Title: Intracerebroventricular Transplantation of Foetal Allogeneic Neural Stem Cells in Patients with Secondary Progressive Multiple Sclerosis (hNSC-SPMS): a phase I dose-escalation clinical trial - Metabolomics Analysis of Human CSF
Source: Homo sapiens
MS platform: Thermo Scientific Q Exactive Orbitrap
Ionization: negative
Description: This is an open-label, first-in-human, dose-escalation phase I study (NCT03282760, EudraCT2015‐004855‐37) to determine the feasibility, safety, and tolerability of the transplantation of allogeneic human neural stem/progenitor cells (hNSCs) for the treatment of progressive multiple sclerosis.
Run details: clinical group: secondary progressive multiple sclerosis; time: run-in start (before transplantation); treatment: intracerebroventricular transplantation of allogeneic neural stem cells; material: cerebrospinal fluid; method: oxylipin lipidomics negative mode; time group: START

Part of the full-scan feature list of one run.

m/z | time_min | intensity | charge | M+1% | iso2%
421.227 | 4.50 | 2.3e5 | 1 | 24 | -
397.226 | 4.50 | 1.2e5 | - | - | -
485.279 | 4.50 | 3.9e4 | - | - | -
313.239 | 4.51 | 6.4e4 | - | - | -
451.023 | 4.51 | 6.2e4 | - | - | -
441.252 | 4.51 | 6.2e4 | - | - | -
187.133 | 4.51 | 2.8e4 | - | - | -
201.113 | 4.51 | 2.8e4 | - | - | -
148.979 | 4.51 | 2.2e4 | - | - | -
447.064 | 4.51 | 2.9e5 | 1 | 38 | -
313.165 | 4.51 | 1.7e5 | 1 | 19 | -
409.273 | 4.51 | 7.5e4 | - | - | -
240.064 | 4.51 | 7.3e4 | - | - | -
479.018 | 4.51 | 4.2e4 | - | - | -
729.480 | 4.51 | 4.0e4 | - | - | -
114.933 | 4.51 | 3.6e4 | - | - | -
138.055 | 4.51 | 3.3e4 | - | - | -
134.046 | 4.51 | 2.4e4 | - | - | -
315.254 | 4.51 | 2.4e4 | - | - | -
507.030 | 4.51 | 2.0e4 | - | - | -
409.022 | 4.52 | 1.1e5 | 1 | 23 | 45
423.045 | 4.52 | 4.1e4 | - | - | -
229.144 | 4.52 | 2.8e4 | - | - | -
127.086 | 4.52 | 2.7e4 | - | - | -
538.315 | 4.52 | 2.3e4 | - | - | -
132.056 | 4.52 | 2.1e4 | - | - | -
463.078 | 4.52 | 4.3e4 | - | - | -
313.043 | 4.52 | 3.8e4 | - | - | -
164.821 | 4.52 | 3.8e4 | - | - | -
166.086 | 4.52 | 3.5e4 | - | - | -
125.034 | 4.52 | 3.2e4 | - | - | -
163.087 | 4.52 | 3.1e4 | - | - | -
223.375 | 4.52 | 3.1e4 | - | - | -
159.102 | 4.52 | 2.9e4 | - | - | -
242.943 | 4.52 | 2.8e4 | - | - | -
595.122 | 4.52 | 2.3e4 | - | - | -
371.124 | 4.52 | 2.1e4 | - | - | -
253.217 | 4.52 | 2.0e4 | - | - | -
178.098 | 4.53 | 4.6e4 | - | - | -
249.978 | 4.53 | 2.9e4 | - | - | -
222.680 | 4.53 | 2.6e4 | - | - | -
512.237 | 4.53 | 2.4e4 | - | - | -
179.071 | 4.53 | 2.0e4 | - | - | -
169.034 | 4.53 | 2.0e4 | - | - | -
162.893 | 4.54 | 6.5e4 | - | - | -
201.037 | 4.54 | 3.5e4 | - | - | -
161.893 | 4.54 | 2.5e4 | - | - | -
573.090 | 4.54 | 2.5e4 | - | - | -
270.216 | 4.54 | 2.4e4 | - | - | -
204.940 | 4.54 | 2.3e4 | - | - | -
619.289 | 4.54 | 2.0e4 | - | - | -
345.132 | 4.54 | 7.0e4 | - | - | -
327.094 | 4.54 | 4.2e4 | - | - | -
730.179 | 4.54 | 4.2e4 | - | - | -
446.085 | 4.54 | 3.9e4 | - | - | -
160.892 | 4.54 | 3.9e4 | - | - | -
289.937 | 4.54 | 3.5e4 | - | - | -
447.082 | 4.54 | 3.4e4 | - | - | -
213.113 | 4.54 | 2.1e4 | - | - | -
609.449 | 4.54 | 2.1e4 | - | - | -
335.117 | 4.54 | 2.0e4 | - | - | -
341.270 | 4.55 | 5.8e4 | - | - | -
499.072 | 4.55 | 3.5e4 | 1 | 28 | -
283.264 | 4.55 | 5.4e4 | - | - | -
134.035 | 4.55 | 2.7e4 | - | - | -
789.422 | 4.55 | 2.5e4 | - | - | -
612.331 | 4.55 | 2.4e4 | - | - | -
291.200 | 4.55 | 2.2e4 | - | - | -
485.020 | 4.56 | 3.7e4 | - | - | -
229.181 | 4.56 | 2.2e4 | - | - | -
487.018 | 4.56 | 2.0e4 | - | - | -
147.055 | 4.56 | 2.0e4 | - | - | -
153.102 | 4.57 | 2.6e4 | - | - | -
405.035 | 4.57 | 2.6e4 | - | - | -
407.257 | 4.57 | 1.6e5 | 1 | 26 | 30
103.039 | 4.57 | 1.4e5 | - | - | -
143.045 | 4.57 | 4.8e4 | - | - | -
151.050 | 4.57 | 4.4e4 | - | - | -
121.039 | 4.57 | 4.1e4 | - | - | -
179.056 | 4.57 | 3.1e4 | - | - | -
373.163 | 4.57 | 2.6e4 | - | - | -
409.273 | 4.58 | 1.0e5 | 1 | 26 | 31
125.071 | 4.58 | 2.6e4 | - | - | -
297.244 | 4.59 | 9.4e4 | - | - | -
523.062 | 4.59 | 7.7e4 | - | - | -
159.893 | 4.59 | 4.0e4 | - | - | -
226.006 | 4.59 | 3.7e4 | - | - | -
165.066 | 4.59 | 2.4e4 | - | - | -
192.928 | 4.59 | 2.3e4 | - | - | -
305.176 | 4.59 | 1.9e5 | 1 | 23 | -
503.286 | 4.59 | 3.4e4 | - | - | -
162.019 | 4.59 | 2.8e4 | - | - | -
295.228 | 4.59 | 2.2e4 | - | - | -
291.016 | 4.60 | 2.7e4 | - | - | -
573.091 | 4.61 | 1.6e5 | - | - | -
307.047 | 4.61 | 3.7e4 | - | - | -
233.028 | 4.61 | 3.4e4 | - | - | -
300.043 | 4.62 | 1.2e5 | - | - | -
243.196 | 4.62 | 1.1e5 | 1 | 13 | -
588.331 | 4.62 | 8.9e4 | 1 | 38 | -
316.057 | 4.62 | 8.0e4 | - | - | -
425.071 | 4.62 | 7.3e4 | 1 | 24 | -
524.278 | 4.62 | 6.5e4 | - | - | -
317.054 | 4.62 | 5.4e4 | - | - | -
301.041 | 4.62 | 4.9e4 | - | - | -
424.075 | 4.62 | 4.5e4 | - | - | -
303.989 | 4.62 | 3.6e4 | - | - | -
199.170 | 4.62 | 3.0e4 | - | - | -
365.035 | 4.62 | 3.0e4 | - | - | -
169.097 | 4.62 | 2.7e4 | - | - | -
107.024 | 4.62 | 2.0e4 | - | - | -
224.032 | 4.63 | 9.2e4 | - | - | -
433.012 | 4.63 | 8.6e4 | 1 | 33 | 22
479.018 | 4.63 | 5.9e4 | 1 | 36 | 23
564.358 | 4.63 | 2.1e4 | - | - | -
149.071 | 4.63 | 3.7e4 | - | - | -
159.009 | 4.63 | 2.3e4 | - | - | -
645.066 | 4.64 | 2.9e5 | 1 | 52 | 34
667.048 | 4.64 | 1.7e5 | 1 | 51 | 34
418.959 | 4.64 | 1.4e5 | 1 | 37 | 26
759.044 | 4.64 | 7.1e4 | 1 | 76 | 52
576.997 | 4.64 | 5.8e4 | 1 | 54 | 33
662.056 | 4.64 | 4.1e4 | 1 | 56 | -
713.053 | 4.64 | 4.1e4 | 1 | 60 | 56
581.049 | 4.64 | 3.8e4 | 1 | 54 | -
689.031 | 4.64 | 2.1e4 | - | - | -
323.190 | 4.65 | 1.1e5 | 1 | 19 | -
689.093 | 4.65 | 9.8e4 | 1 | 60 | 35
205.159 | 4.65 | 7.8e4 | - | - | -
335.190 | 4.65 | 5.4e4 | - | - | -
683.093 | 4.65 | 3.1e4 | 1 | 50 | -
337.185 | 4.65 | 2.4e4 | - | - | -
569.068 | 4.65 | 2.2e4 | - | - | -
564.331 | 4.67 | 6.0e4 | 1 | 26 | -
403.092 | 4.67 | 5.4e4 | 1 | 30 | -
449.098 | 4.67 | 3.1e4 | - | - | -
501.070 | 4.67 | 2.0e4 | - | - | -
367.014 | 4.67 | 2.0e4 | - | - | -
583.120 | 4.67 | 2.8e5 | 1 | 46 | 35
241.039 | 4.67 | 2.1e5 | - | - | -
575.088 | 4.67 | 1.0e5 | 1 | 40 | 20
574.091 | 4.67 | 7.9e4 | - | - | -
537.114 | 4.67 | 5.1e4 | 1 | 46 | 33
627.146 | 4.67 | 4.0e4 | 1 | 45 | 26
379.189 | 4.67 | 3.7e4 | - | - | -
243.036 | 4.67 | 2.3e4 | - | - | -
317.037 | 4.68 | 6.6e4 | - | - | -
399.275 | 4.68 | 3.8e4 | - | - | -
461.159 | 4.68 | 3.7e4 | - | - | -
242.038 | 4.68 | 2.6e4 | - | - | -
467.124 | 4.68 | 2.3e4 | - | - | -
527.021 | 4.69 | 6.1e4 | 1 | 44 | 25
506.052 | 4.69 | 4.0e4 | - | - | -
500.279 | 4.69 | 2.4e4 | - | - | -
495.049 | 4.70 | 3.2e5 | 1 | 36 | 26
299.259 | 4.70 | 1.9e5 | 1 | 20 | -
449.044 | 4.70 | 1.1e5 | 1 | 32 | 25
485.020 | 4.70 | 6.8e4 | 1 | 36 | 59
389.042 | 4.70 | 4.5e4 | 1 | 29 | -
367.245 | 4.70 | 2.6e4 | - | - | -
164.895 | 4.70 | 2.3e4 | - | - | -
393.172 | 4.71 | 2.2e5 | 1 | 24 | -
259.119 | 4.71 | 5.5e4 | - | - | -
383.143 | 4.71 | 4.6e4 | 1 | 25 | 34
361.167 | 4.71 | 4.5e4 | - | - | -
156.894 | 4.71 | 3.7e4 | - | - | -
116.920 | 4.71 | 3.5e4 | - | - | -
653.302 | 4.71 | 3.7e4 | - | - | -
425.110 | 4.71 | 2.4e4 | - | - | -
183.011 | 4.71 | 2.4e4 | - | - | -
571.112 | 4.71 | 2.2e4 | - | - | -
493.070 | 4.72 | 1.4e5 | 1 | 41 | 26
367.216 | 4.72 | 4.3e4 | - | - | -
483.041 | 4.72 | 3.7e4 | - | - | -
485.038 | 4.72 | 2.1e4 | - | - | -
327.254 | 4.73 | 2.5e4 | - | - | -
434.012 | 4.73 | 2.1e4 | - | - | -
499.072 | 4.74 | 5.5e4 | 1 | 37 | 63
509.100 | 4.74 | 3.7e4 | 1 | 37 | -
411.242 | 4.75 | 2.1e4 | - | - | -
333.138 | 4.75 | 4.7e4 | - | - | -
379.144 | 4.75 | 2.6e4 | - | - | -
115.919 | 4.76 | 2.4e5 | - | - | -
559.039 | 4.76 | 3.0e4 | - | - | -
271.228 | 4.77 | 1.1e5 | 1 | 16 | -
451.023 | 4.77 | 2.8e4 | - | - | -
295.032 | 4.77 | 2.8e4 | - | - | -
227.201 | 4.77 | 2.1e4 | - | - | -
659.118 | 4.77 | 2.0e5 | 1 | 51 | 37
525.041 | 4.77 | 1.1e5 | - | - | -
649.089 | 4.77 | 7.1e4 | 1 | 60 | 61
434.991 | 4.77 | 3.5e4 | - | - | -
331.213 | 4.77 | 3.4e4 | - | - | -
571.047 | 4.77 | 3.1e4 | - | - | -
595.101 | 4.77 | 2.9e4 | - | - | -
613.113 | 4.77 | 2.4e4 | 1 | 44 | -
159.009 | 4.77 | 2.4e4 | - | - | -
527.039 | 4.78 | 2.7e4 | - | - | -
256.236 | 4.78 | 2.6e4 | - | - | -
567.438 | 4.79 | 3.1e5 | - | - | -
583.029 | 4.79 | 2.9e4 | - | - | -
569.444 | 4.79 | 2.7e4 | - | - | -
493.124 | 4.79 | 1.9e5 | - | - | -
685.116 | 4.79 | 1.2e5 | 1 | 58 | 40
477.075 | 4.79 | 6.8e4 | - | - | -
471.080 | 4.79 | 4.8e4 | - | - | -
453.092 | 4.79 | 4.4e4 | - | - | -
359.048 | 4.79 | 4.1e4 | - | - | -
495.121 | 4.79 | 3.4e4 | - | - | -
450.044 | 4.80 | 2.9e4 | - | - | -
313.042 | 4.80 | 3.2e5 | 1 | 15 | -
407.086 | 4.80 | 2.3e5 | 1 | 16 | -
210.066 | 4.81 | 3.2e5 | - | - | -
613.076 | 4.81 | 3.1e5 | 1 | 51 | 30
103.039 | 4.81 | 2.1e5 | - | - | -
568.441 | 4.81 | 1.9e5 | - | - | -
527.020 | 4.81 | 1.9e5 | - | - | -
118.961 | 4.81 | 1.9e5 | - | - | -
137.026 | 4.81 | 1.7e5 | - | - | -
540.331 | 4.81 | 1.3e5 | - | - | -
185.118 | 4.81 | 7.2e4 | - | - | -
551.148 | 4.82 | 2.8e5 | - | - | -
227.004 | 4.82 | 2.6e5 | - | - | -
511.117 | 4.82 | 2.4e5 | 1 | 41 | -
282.995 | 4.82 | 2.2e5 | - | - | -
207.087 | 4.82 | 1.7e5 | - | - | -
221.049 | 4.82 | 1.6e5 | - | - | -
552.149 | 4.82 | 1.6e5 | - | - | -
133.985 | 4.82 | 1.4e5 | - | - | -
565.163 | 4.82 | 1.2e5 | - | - | -
242.039 | 4.82 | 2.1e5 | - | - | -
284.085 | 4.82 | 1.4e5 | - | - | -
307.035 | 4.82 | 1.1e5 | - | - | -
193.035 | 4.82 | 9.2e4 | - | - | -
187.097 | 4.82 | 6.3e4 | - | - | -
135.047 | 4.83 | 3.1e5 | - | - | -
243.035 | 4.83 | 1.4e5 | - | - | -
147.029 | 4.83 | 1.3e5 | - | - | -
325.217 | 4.83 | 9.4e4 | - | - | -
226.007 | 4.83 | 2.3e5 | - | - | -
211.063 | 4.83 | 2.2e5 | - | - | -
169.034 | 4.83 | 2.1e5 | - | - | -
431.033 | 4.83 | 1.8e5 | - | - | -
287.062 | 4.83 | 1.6e5 | - | - | -
526.091 | 4.83 | 1.1e5 | - | - | -
164.818 | 4.84 | 3.3e5 | - | - | -
271.013 | 4.84 | 2.4e5 | - | - | -
377.039 | 4.84 | 2.2e5 | - | - | -
347.011 | 4.84 | 1.5e5 | - | - | -
503.067 | 4.84 | 1.2e5 | - | - | -
706.055 | 4.84 | 1.2e5 | - | - | -
158.978 | 4.84 | 9.0e4 | - | - | -
101.932 | 4.84 | 8.2e4 | - | - | -
159.975 | 4.84 | 1.7e5 | - | - | -
151.050 | 4.84 | 6.3e4 | - | - | -
152.967 | 4.84 | 6.1e4 | - | - | -
312.172 | 4.85 | 8.7e4 | - | - | -
593.122 | 4.86 | 7.8e4 | - | - | -
156.980 | 4.86 | 4.9e4 | - | - | -
387.097 | 4.86 | 1.7e5 | - | - | -
505.052 | 4.86 | 1.4e5 | - | - | -
511.234 | 4.86 | 9.2e4 | - | - | -
239.161 | 4.86 | 7.8e4 | - | - | -
437.079 | 4.86 | 7.4e4 | - | - | -
222.684 | 4.87 | 2.8e5 | - | - | -
315.058 | 4.87 | 2.7e5 | - | - | -
423.074 | 4.87 | 1.7e5 | - | - | -
659.028 | 4.87 | 1.0e5 | 1 | 51 | -
436.083 | 4.87 | 9.1e4 | - | - | -
614.076 | 4.87 | 9.0e4 | - | - | -
425.071 | 4.87 | 7.9e4 | - | - | -
154.086 | 4.87 | 6.3e4 | - | - | -
185.118 | 4.87 | 6.0e4 | - | - | -
594.123 | 4.87 | 5.9e4 | - | - | -
316.057 | 4.87 | 4.7e4 | - | - | -
215.009 | 4.87 | 4.3e4 | - | - | -
128.034 | 4.87 | 4.3e4 | - | - | -
615.074 | 4.87 | 6.4e4 | - | - | -
192.928 | 4.87 | 3.4e4 | - | - | -
105.044 | 4.87 | 2.6e4 | - | - | -
729.179 | 4.88 | 7.0e4 | - | - | -
358.993 | 4.88 | 3.8e4 | - | - | -
201.038 | 4.88 | 3.7e4 | - | - | -
148.051 | 4.88 | 2.7e4 | - | - | -
299.259 | 4.88 | 6.9e4 | - | - | -
586.987 | 4.88 | 4.7e4 | - | - | -
166.086 | 4.88 | 4.5e4 | - | - | -
289.166 | 4.88 | 4.3e4 | - | - | -
108.044 | 4.88 | 3.5e4 | - | - | -
658.158 | 4.88 | 3.3e4 | - | - | -
158.892 | 4.88 | 3.0e4 | - | - | -
187.133 | 4.88 | 2.4e4 | - | - | -
300.026 | 4.89 | 1.9e5 | - | - | -
301.023 | 4.89 | 1.2e5 | - | - | -
463.234 | 4.89 | 7.4e4 | - | - | -
157.086 | 4.89 | 5.8e4 | - | - | -
146.982 | 4.89 | 5.2e4 | - | - | -
249.149 | 4.89 | 5.2e4 | - | - | -
465.112 | 4.89 | 5.2e4 | - | - | -
429.297 | 4.89 | 4.5e4 | - | - | -
178.098 | 4.89 | 4.1e4 | - | - | -
241.181 | 4.89 | 3.5e4 | - | - | -
125.071 | 4.89 | 2.9e4 | - | - | -
512.237 | 4.89 | 2.8e4 | - | - | -
154.050 | 4.89 | 2.3e4 | - | - | -
427.050 | 4.89 | 2.0e4 | - | - | -
483.041 | 4.89 | 9.6e4 | 1 | 40 | 59
316.948 | 4.89 | 4.6e4 | - | - | -
160.892 | 4.89 | 4.3e4 | - | - | -
509.065 | 4.89 | 4.3e4 | - | - | -
425.054 | 4.89 | 3.9e4 | - | - | -
506.052 | 4.89 | 3.2e4 | - | - | -
225.377 | 4.89 | 2.5e4 | - | - | -
199.097 | 4.89 | 2.1e4 | - | - | -
745.139 | 4.89 | 2.0e4 | - | - | -
222.678 | 4.90 | 2.0e5 | - | - | -
223.677 | 4.90 | 2.6e4 | - | - | -
423.193 | 4.90 | 2.1e4 | - | - | -
110.023 | 4.90 | 2.0e4 | - | - | -
337.206 | 4.90 | 1.4e5 | - | - | -
148.820 | 4.90 | 3.6e4 | - | - | -
723.109 | 4.90 | 2.1e4 | - | - | -
597.081 | 4.91 | 2.2e5 | 1 | 48 | 34
199.133 | 4.91 | 4.5e4 | - | - | -
121.039 | 4.91 | 3.9e4 | - | - | -
156.894 | 4.91 | 3.5e4 | - | - | -
168.102 | 4.91 | 3.2e4 | - | - | -
269.151 | 4.91 | 2.7e4 | - | - | -
566.347 | 4.92 | 6.2e4 | 1 | 35 | -
369.301 | 4.92 | 5.4e4 | - | - | -
114.933 | 4.92 | 2.3e4 | - | - | -
249.978 | 4.92 | 2.1e4 | - | - | -
397.159 | 4.92 | 3.4e4 | - | - | -
571.112 | 4.92 | 2.0e4 | - | - | -
342.199 | 4.92 | 2.0e4 | - | - | -
467.123 | 4.93 | 5.4e4 | - | - | -
275.151 | 4.93 | 3.2e4 | - | - | -
146.922 | 4.93 | 3.0e4 | - | - | -
520.386 | 4.93 | 2.4e4 | - | - | -
475.175 | 4.93 | 2.0e4 | - | - | -
159.893 | 4.93 | 3.4e4 | - | - | -
526.091 | 4.93 | 3.0e4 | - | - | -
441.033 | 4.94 | 1.5e5 | 1 | 29 | 17
343.053 | 4.94 | 1.2e5 | - | - | -
271.013 | 4.94 | 5.7e4 | - | - | -
377.038 | 4.94 | 4.3e4 | - | - | -
530.302 | 4.94 | 3.3e4 | - | - | -
567.143 | 4.94 | 3.3e4 | 1 | 60 | -
347.011 | 4.94 | 3.1e4 | - | - | -
185.081 | 4.94 | 2.2e4 | - | - | -
509.101 | 4.95 | 2.8e5 | 1 | 39 | 23
499.072 | 4.95 | 2.7e5 | 1 | 40 | 58
301.006 | 4.95 | 2.4e5 | - | - | -
645.066 | 4.95 | 2.2e5 | 1 | 54 | 45
419.051 | 4.95 | 2.1e5 | 1 | 32 | -
553.127 | 4.95 | 1.2e5 | 1 | 47 | 32
407.187 | 4.95 | 1.2e5 | 1 | 23 | -
347.244 | 4.95 | 1.0e5 | 1 | 19 | -
228.966 | 4.95 | 9.7e4 | - | - | -
635.037 | 4.95 | 8.0e4 | 1 | 50 | 79
509.008 | 4.95 | 7.4e4 | 1 | 36 | 30
302.005 | 4.95 | 5.2e4 | - | - | -
491.090 | 4.95 | 4.6e4 | 1 | 32 | -
608.318 | 4.95 | 4.5e4 | - | - | -
480.309 | 4.95 | 4.2e4 | - | - | -
667.047 | 4.95 | 4.1e4 | 1 | 36 | -
689.092 | 4.95 | 3.1e4 | - | - | -
418.959 | 4.95 | 3.0e4 | - | - | -
337.215 | 4.95 | 2.9e4 | - | - | -
713.054 | 4.95 | 2.8e4 | - | - | -
759.044 | 4.95 | 2.0e4 | - | - | -
583.029 | 4.95 | 6.7e4 | 1 | 50 | 35
409.136 | 4.95 | 2.6e4 | - | - | -
341.270 | 4.96 | 2.8e4 | - | - | -
303.989 | 4.96 | 2.6e4 | - | - | -
647.108 | 4.96 | 4.4e4 | 1 | 45 | 66
269.212 | 4.97 | 1.2e5 | 1 | 18 | -
261.135 | 4.97 | 4.5e4 | - | - | -
567.438 | 4.98 | 3.0e5 | 1 | 39 | 8
307.195 | 4.98 | 8.1e4 | - | - | -
381.232 | 4.98 | 7.9e4 | 1 | 21 | -
165.261 | 4.98 | 5.5e4 | - | - | -
635.426 | 4.98 | 5.4e4 | 1 | 39 | -
585.449 | 4.98 | 3.3e4 | - | - | -
627.496 | 4.98 | 2.6e4 | - | - | -
123.055 | 4.99 | 4.8e4 | - | - | -
137.071 | 4.99 | 4.1e4 | - | - | -
633.058 | 4.99 | 2.4e4 | - | - | -
171.066 | 4.99 | 2.0e4 | - | - | -
597.081 | 5.00 | 1.7e5 | 1 | 53 | 31
643.087 | 5.00 | 6.3e4 | 1 | 49 | -
472.328 | 5.00 | 3.5e4 | - | - | -
499.072 | 5.01 | 2.3e5 | 1 | 38 | 59
441.033 | 5.01 | 2.1e5 | 1 | 35 | 19
423.074 | 5.01 | 1.4e5 | 1 | 27 | 51
553.127 | 5.01 | 1.0e5 | 1 | 39 | -
377.038 | 5.01 | 5.9e4 | - | - | -
347.011 | 5.01 | 4.6e4 | - | - | -
425.258 | 5.01 | 4.1e4 | - | - | -
727.444 | 5.01 | 2.6e4 | - | - | -
